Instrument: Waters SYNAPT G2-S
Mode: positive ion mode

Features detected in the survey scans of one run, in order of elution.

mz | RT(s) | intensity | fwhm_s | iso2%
289.048 | 253 | 1.4e3 | 11 | -
278.997 | 253 | 7.5e2 | 9 | -
305.087 | 253 | 7.1e2 | 10 | -
343.063 | 253 | 5.9e2 | 6 | -
103.023 | 253 | 5.5e2 | 40 | -
312.941 | 253 | 4.8e2 | 10 | -
169.062 | 253 | 4.5e2 | 6 | -
136.971 | 253 | 4.1e2 | 10 | -
339.053 | 254 | 1.0e3 | 15 | -
363.049 | 254 | 6.2e2 | 7 | -
302.077 | 254 | 5.3e2 | 10 | -
323.077 | 254 | 4.7e2 | 46 | -
157.017 | 254 | 4.7e2 | 9 | -
220.994 | 254 | 4.2e2 | 7 | -
285.041 | 255 | 9.7e2 | 10 | -
249.030 | 255 | 8.1e2 | 8 | -
232.972 | 255 | 6.7e2 | 22 | -
164.979 | 255 | 6.3e2 | 9 | -
171.052 | 255 | 4.5e2 | 15 | -
144.022 | 255 | 4.1e2 | 6 | -
368.981 | 256 | 7.3e2 | 29 | -
306.999 | 256 | 6.1e2 | 27 | -
245.954 | 256 | 4.4e2 | 16 | -
384.967 | 256 | 4.2e2 | 9 | -
279.002 | 256 | 4.0e2 | 12 | -
285.095 | 257 | 1.4e3 | 14 | -
140.023 | 257 | 9.2e2 | 35 | -
268.069 | 257 | 5.7e2 | 50 | -
166.960 | 257 | 5.5e2 | 16 | -
234.003 | 257 | 4.8e2 | 7 | -
179.989 | 257 | 4.5e2 | 29 | -
178.012 | 257 | 4.2e2 | 13 | -
327.015 | 257 | 4.2e2 | 31 | -
181.108 | 257 | 4.1e2 | 37 | -
187.094 | 258 | 2.9e3 | 10 | -
285.091 | 258 | 1.4e3 | 12 | -
173.079 | 258 | 1.2e3 | 43 | -
405.134 | 258 | 4.8e2 | 13 | -
377.139 | 259 | 1.2e3 | 14 | -
210.989 | 259 | 5.8e2 | 19 | -
296.967 | 259 | 5.8e2 | 17 | -
284.946 | 259 | 4.9e2 | 27 | -
218.111 | 259 | 4.8e2 | 14 | -
309.047 | 260 | 1.4e3 | 11 | -
141.040 | 260 | 7.6e2 | 9 | -
201.075 | 260 | 5.3e2 | 17 | -
266.924 | 260 | 4.4e2 | 22 | -
101.008 | 260 | 4.3e2 | 21 | -
156.959 | 260 | 4.2e2 | 22 | -
240.022 | 260 | 4.2e2 | 12 | -
242.955 | 261 | 1.3e3 | 64 | -
321.142 | 261 | 9.4e2 | 8 | -
302.962 | 261 | 7.1e2 | 12 | -
275.108 | 261 | 6.2e2 | 16 | -
223.068 | 261 | 5.7e2 | 17 | -
230.005 | 261 | 4.2e2 | 13 | -
136.025 | 261 | 4.2e2 | 58 | -
201.035 | 261 | 4.1e2 | 7 | -
194.993 | 263 | 6.6e2 | 11 | -
335.103 | 263 | 4.7e2 | 15 | -
132.026 | 263 | 4.3e2 | 30 | -
155.975 | 263 | 4.2e2 | 11 | -
185.996 | 263 | 4.2e2 | 34 | -
229.003 | 264 | 6.9e2 | 44 | -
245.983 | 264 | 5.9e2 | 39 | -
134.984 | 264 | 5.0e2 | 19 | -
291.131 | 264 | 4.9e2 | 17 | -
255.012 | 264 | 4.8e2 | 15 | -
240.956 | 265 | 1.9e3 | 41 | -
302.074 | 265 | 5.5e2 | 15 | -
129.003 | 265 | 5.4e2 | 9 | -
305.083 | 265 | 5.0e2 | 20 | -
182.974 | 265 | 4.0e2 | 23 | -
465.155 | 266 | 6.3e2 | 32 | -
302.078 | 266 | 5.7e2 | 10 | -
179.992 | 266 | 5.4e2 | 14 | -
157.966 | 266 | 5.1e2 | 45 | -
203.023 | 266 | 4.0e2 | 14 | -
357.025 | 266 | 4.0e2 | 12 | -
161.043 | 267 | 1.0e3 | 6 | -
183.065 | 267 | 8.7e2 | 15 | -
393.167 | 267 | 7.2e2 | 13 | -
384.958 | 267 | 6.5e2 | 46 | -
277.024 | 267 | 5.3e2 | 24 | -
417.141 | 267 | 4.8e2 | 10 | -
351.095 | 267 | 4.2e2 | 5 | -
377.140 | 268 | 1.5e3 | 35 | -
172.001 | 268 | 4.4e2 | 15 | -
164.978 | 268 | 4.3e2 | 8 | -
335.111 | 269 | 9.0e2 | 14 | -
234.983 | 269 | 7.3e2 | 10 | -
296.967 | 269 | 6.9e2 | 6 | -
231.044 | 269 | 6.1e2 | 27 | -
249.988 | 269 | 5.8e2 | 16 | -
162.045 | 269 | 5.2e2 | 14 | -
287.985 | 269 | 4.9e2 | 13 | -
145.977 | 269 | 4.7e2 | 16 | -
298.962 | 269 | 4.4e2 | 10 | -
292.024 | 269 | 4.3e2 | 9 | -
227.088 | 270 | 9.5e2 | 23 | -
